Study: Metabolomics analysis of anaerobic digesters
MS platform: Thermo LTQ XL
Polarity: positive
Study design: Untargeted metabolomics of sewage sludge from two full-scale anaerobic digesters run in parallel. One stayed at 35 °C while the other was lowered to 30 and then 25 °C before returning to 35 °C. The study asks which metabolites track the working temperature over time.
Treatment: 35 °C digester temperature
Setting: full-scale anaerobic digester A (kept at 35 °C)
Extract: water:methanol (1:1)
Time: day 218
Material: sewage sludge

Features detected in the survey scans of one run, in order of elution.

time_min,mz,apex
0.09,171.149,1.3e5
0.11,286.107,1.6e4
0.14,165.113,8.4e3
0.21,171.149,1.4e5
0.21,286.123,1.2e4
0.21,325.073,1.1e4
0.24,59.060,1.5e5
0.24,74.096,1.3e5
0.30,59.060,1.6e5
0.30,74.096,1.4e5
0.32,60.044,3.2e5
0.35,440.903,1.2e4
0.35,286.108,1.0e4
0.37,64.015,3.4e5
0.37,60.044,3.0e5
0.38,164.110,1.9e5
0.40,149.022,3.0e4
0.41,260.933,1.5e5
0.41,292.905,2.5e4
0.41,180.976,2.2e4
0.41,262.929,1.8e4
0.43,64.015,3.7e5
0.43,130.159,1.7e5
0.45,277.960,5.7e4
0.45,268.103,5.2e4
0.45,279.956,9.2e3
0.45,168.068,8.1e3
0.50,60.044,3.4e5
0.53,165.112,1.0e4
0.54,427.377,1.2e5
0.54,444.403,1.2e4
0.54,268.218,8.8e3
0.56,377.213,2.1e5
0.56,481.275,5.2e4
0.56,133.027,1.4e4
0.56,273.151,8.1e3
0.57,228.961,1.3e4
0.59,304.175,2.7e4
0.59,372.274,1.6e4
0.59,536.436,1.4e4
0.61,184.060,1.1e4
0.62,60.044,2.9e5
0.62,59.060,1.4e5
0.62,291.143,2.2e4
0.62,227.127,1.2e4
0.64,64.015,3.5e5
0.65,540.534,1.4e4
0.65,249.206,8.4e3
0.67,432.237,2.7e4
0.67,415.211,2.5e4
0.67,235.154,2.4e4
0.67,233.175,1.3e4
0.67,291.216,1.3e4
0.67,209.153,1.2e4
0.67,568.565,1.0e4
0.68,404.206,1.4e5
0.68,387.180,1.3e5
0.68,216.159,4.9e4
0.68,474.248,2.0e4
0.68,199.132,1.3e4
0.68,366.285,1.1e4
0.68,322.222,9.0e3
0.68,445.233,9.0e3
0.68,357.311,8.1e3
0.70,64.015,3.2e5
0.70,394.352,1.4e4
0.72,228.195,4.0e4
0.72,584.559,2.1e4
0.72,570.543,1.6e4
0.72,424.326,1.3e4
0.72,333.205,1.1e4
0.72,221.174,9.4e3
0.72,235.190,9.1e3
0.73,207.159,1.1e5
0.73,237.102,2.0e4
0.73,452.394,1.5e4
0.73,279.216,1.1e4
0.73,179.972,1.0e4
0.73,214.180,1.0e4
0.73,225.148,9.4e3
0.75,159.043,9.3e4
0.75,231.159,6.1e4
0.75,249.169,4.9e4
0.75,191.127,4.7e4
0.75,208.154,3.3e4
0.75,224.185,2.9e4
0.75,243.170,2.5e4
0.75,458.346,2.4e4
0.75,438.378,2.3e4
0.75,266.195,1.7e4
0.75,482.368,1.6e4
0.75,271.151,1.6e4
0.75,540.409,9.9e3
0.75,105.042,9.1e3
0.76,144.982,9.3e4
0.76,324.238,6.9e4
0.76,440.321,6.0e4
0.76,382.280,5.8e4
0.76,142.016,4.6e4
0.76,498.363,4.1e4
0.76,115.075,2.9e4
0.76,146.980,2.8e4
0.76,424.363,1.7e4
0.76,227.164,1.3e4
0.78,79.989,3.4e5
0.78,273.167,1.3e5
0.78,482.405,6.5e4
0.78,172.133,3.9e4
0.78,496.420,2.6e4
0.78,672.489,2.1e4
0.79,331.209,1.7e5
0.79,193.143,1.6e5
0.79,384.295,1.3e5
0.79,558.420,1.2e5
0.79,324.069,9.0e4
0.79,284.222,6.7e4
0.79,295.211,4.7e4
0.79,244.190,4.6e4
0.79,526.430,4.6e4
0.79,447.293,4.3e4
0.79,308.096,4.2e4
0.79,570.456,4.2e4
0.79,458.331,3.6e4
0.79,295.226,3.4e4
0.79,512.413,3.1e4
0.79,215.125,2.9e4
0.79,311.221,2.4e4
0.79,268.098,1.7e4
0.79,387.235,1.6e4
0.79,426.307,8.6e3
0.81,272.258,8.4e4
0.81,556.405,4.9e4
0.81,400.290,4.3e4
0.81,614.446,3.8e4
0.81,114.091,3.4e4
0.81,279.134,2.8e4
0.81,223.153,2.5e4
0.81,444.317,2.4e4
0.81,96.044,2.4e4
0.81,281.196,2.3e4
0.81,573.407,2.2e4
0.81,643.468,2.2e4
0.81,289.161,2.0e4
0.81,66.150,1.1e4
0.81,624.442,1.1e4
0.81,364.091,1.0e4
0.81,267.180,8.5e3
0.81,170.957,8.3e3
0.82,60.044,3.8e5
0.82,406.202,3.0e5
0.82,288.253,5.9e4
0.82,181.028,1.5e4
0.82,372.259,1.3e4
0.82,209.138,1.0e4
0.82,288.117,9.9e3
0.84,165.109,4.3e4
0.84,101.070,2.3e4
0.85,123.091,1.2e5
0.85,316.211,1.6e4
0.85,192.141,1.3e4
0.85,168.960,1.2e4
0.87,358.367,3.9e4
0.87,118.086,2.0e4
0.88,118.086,1.8e4
0.88,246.206,1.3e4
0.88,81.044,9.1e3
0.90,227.175,4.7e4
0.90,356.352,1.2e4
0.90,286.106,8.7e3
0.91,330.336,2.8e4
0.91,124.087,2.2e4
0.91,166.106,1.9e4
0.91,114.091,1.5e4
0.91,334.295,1.0e4
0.91,286.108,9.8e3
0.91,378.321,8.7e3
0.93,130.158,1.5e5
0.94,64.015,1.2e5
0.94,328.320,2.0e4
0.94,131.081,1.1e4
0.94,274.273,8.9e3
0.96,287.116,6.2e4
0.97,124.086,2.3e4
0.99,64.015,2.1e5
0.99,79.989,1.5e5
0.99,302.305,2.2e4
0.99,286.118,1.9e4
1.01,74.096,1.5e5
1.01,179.040,1.2e5
1.01,83.060,6.0e4
1.01,122.096,1.0e4
1.01,173.078,1.0e4
1.02,165.113,2.0e4
1.02,81.987,9.1e3
1.04,131.162,1.1e4
1.04,194.070,9.9e3
1.05,287.116,3.4e4
1.05,144.138,1.1e4
1.05,81.033,1.1e4
1.10,88.075,2.2e5
1.11,151.096,9.0e4
1.11,289.040,1.3e4
1.11,714.064,1.2e4
1.11,99.044,1.1e4
1.13,88.063,1.8e4
1.13,196.067,1.1e4
1.14,117.054,1.5e4
1.16,81.033,1.8e4
1.17,123.092,1.8e4
1.19,141.066,1.2e4
1.22,59.060,2.2e5
1.22,127.050,4.2e4
1.23,113.034,1.9e4
1.25,243.097,2.6e4
1.25,287.028,8.2e3
1.26,79.989,1.3e5
1.28,207.159,1.9e4
1.29,195.122,3.4e5
1.29,229.081,1.8e4
1.29,165.113,8.2e3
1.31,88.075,2.3e5
1.31,230.046,1.6e4
1.34,59.060,2.2e5
1.35,196.067,9.0e3
1.35,158.153,8.6e3
1.37,168.122,4.3e4
1.37,117.055,1.1e4
1.37,211.071,8.5e3
1.39,113.034,1.1e4
1.42,195.122,3.9e5
1.43,81.033,1.5e4
1.45,287.116,2.2e4
1.45,56.049,8.1e3
1.46,195.122,3.7e5
1.46,210.133,3.8e4
1.46,193.106,1.3e4
1.48,234.040,1.0e4
1.49,79.029,1.0e4
1.51,177.043,3.3e5
1.51,179.040,3.2e5
1.51,74.096,9.9e4
1.51,181.037,6.5e4
1.51,721.054,1.5e4
1.51,215.088,1.5e4
1.52,217.104,4.5e4
1.52,193.107,1.6e4
1.52,172.152,9.2e3
1.55,196.125,1.8e4
1.55,468.388,1.1e4
1.55,394.352,9.3e3
1.55,165.113,8.5e3
1.57,60.044,1.6e5
1.57,175.096,7.0e4
1.57,212.149,5.1e4
1.58,88.063,1.5e4
1.58,142.017,8.8e3
1.60,195.122,3.9e5
1.60,496.419,1.2e4
1.60,716.060,1.1e4
1.61,306.263,2.0e4
1.71,164.110,2.2e5
1.71,287.116,2.1e4
1.74,245.076,8.9e3
1.75,64.015,1.9e5
1.75,458.346,1.5e4
1.77,424.362,8.2e3
1.80,179.040,2.5e5
1.80,713.066,2.4e5
1.80,711.069,2.0e5
1.80,715.063,2.0e5
1.80,717.061,1.1e5
1.80,709.072,1.1e5
1.80,338.050,8.8e4
1.80,285.046,7.6e4
1.80,340.047,6.2e4
1.80,719.058,4.2e4
1.80,283.049,4.1e4
1.80,287.043,4.1e4
1.80,336.053,4.0e4
1.80,342.044,2.6e4
1.80,232.043,2.5e4
1.80,707.075,2.5e4
1.80,283.174,2.4e4
1.80,88.063,1.8e4
1.80,482.404,1.6e4
1.80,105.090,1.1e4
1.81,301.204,8.8e3
1.84,526.430,1.0e4
1.84,81.044,9.4e3
1.86,59.060,2.4e5
1.86,305.156,1.0e4
1.87,438.378,1.8e4
1.87,259.115,1.4e4
1.95,88.075,2.5e5
1.95,60.044,1.8e5
1.95,83.060,1.5e4
2.00,207.159,1.3e4
2.01,261.130,2.6e4
2.03,279.159,9.8e3
2.03,394.352,9.5e3
2.07,64.015,2.0e5
2.10,60.044,2.0e5
2.12,136.061,1.3e5
2.14,101.070,1.6e4
2.15,79.989,2.7e5
2.15,64.015,1.9e5
2.15,159.043,7.4e4
2.15,133.027,1.0e4
2.15,111.055,8.9e3
2.17,254.159,3.7e4
2.17,203.138,9.2e3
2.18,239.148,1.2e5
2.18,252.102,1.8e4
2.20,60.044,2.1e5
2.20,136.061,1.9e5
2.20,64.015,1.6e5
2.20,214.016,2.7e4
2.23,137.045,3.2e5
2.23,174.075,9.2e3
2.24,60.044,2.2e5
2.24,266.124,2.0e5
2.24,153.040,3.2e4
2.24,163.042,9.9e3
2.26,391.284,9.9e3
2.28,79.989,3.0e5
2.28,136.061,2.5e5
2.28,64.015,2.2e5
2.28,96.921,8.6e3
2.29,164.110,1.8e5
2.29,199.038,1.3e4
2.29,141.032,9.1e3
2.31,286.122,9.0e3
2.31,269.087,8.1e3
2.32,256.175,5.4e4
2.32,252.102,2.7e4
2.32,181.027,1.7e4
2.32,286.107,1.1e4
2.32,240.152,1.1e4
2.34,164.110,2.1e5
2.34,159.043,1.5e5
2.34,219.122,2.6e4
2.34,168.068,1.6e4
2.34,213.054,1.5e4
2.34,101.070,1.5e4
2.34,114.091,1.4e4
2.34,162.946,9.7e3
2.35,60.044,2.6e5
2.35,286.119,1.8e4
2.37,272.170,1.1e4
2.38,142.016,6.6e4
2.40,179.972,2.0e4
2.40,189.123,1.1e4
2.40,254.116,8.8e3
2.42,287.116,6.6e4
2.42,279.133,1.2e4
2.42,244.190,1.1e4
2.43,64.015,2.2e5
2.43,111.055,1.4e4
2.43,252.097,1.1e4
2.46,195.122,2.4e4
2.46,283.026,8.2e3
2.48,81.987,1.6e4
2.48,300.052,1.3e4
2.48,308.095,1.2e4
2.48,252.098,1.2e4
2.49,60.044,2.3e5
2.51,136.061,3.6e5
2.52,60.044,2.3e5
2.52,287.116,6.1e4
2.52,146.980,3.0e4
2.54,217.154,1.3e4
2.54,137.043,1.3e4
2.56,64.015,2.8e5
2.56,164.110,2.0e5
2.56,324.069,4.7e4
2.56,182.948,1.3e4
2.56,286.108,1.2e4
2.56,171.043,8.7e3
2.56,96.921,8.5e3
2.57,252.113,6.2e4
2.57,252.103,4.8e4
2.57,268.108,1.7e4
2.57,252.120,1.3e4
2.57,268.110,1.1e4
2.57,136.063,1.0e4
2.59,252.101,2.6e4
2.62,79.989,3.3e5
2.62,151.096,1.7e4
2.62,81.988,1.6e4
2.62,252.128,8.4e3
2.63,171.149,7.0e4
2.63,89.079,1.2e4
2.63,267.128,1.0e4
2.63,120.065,9.9e3
2.65,59.060,1.5e5
2.65,114.091,1.2e4
2.65,111.066,1.2e4
2.68,252.097,1.6e4
2.70,159.043,1.1e5
2.70,370.295,2.6e4
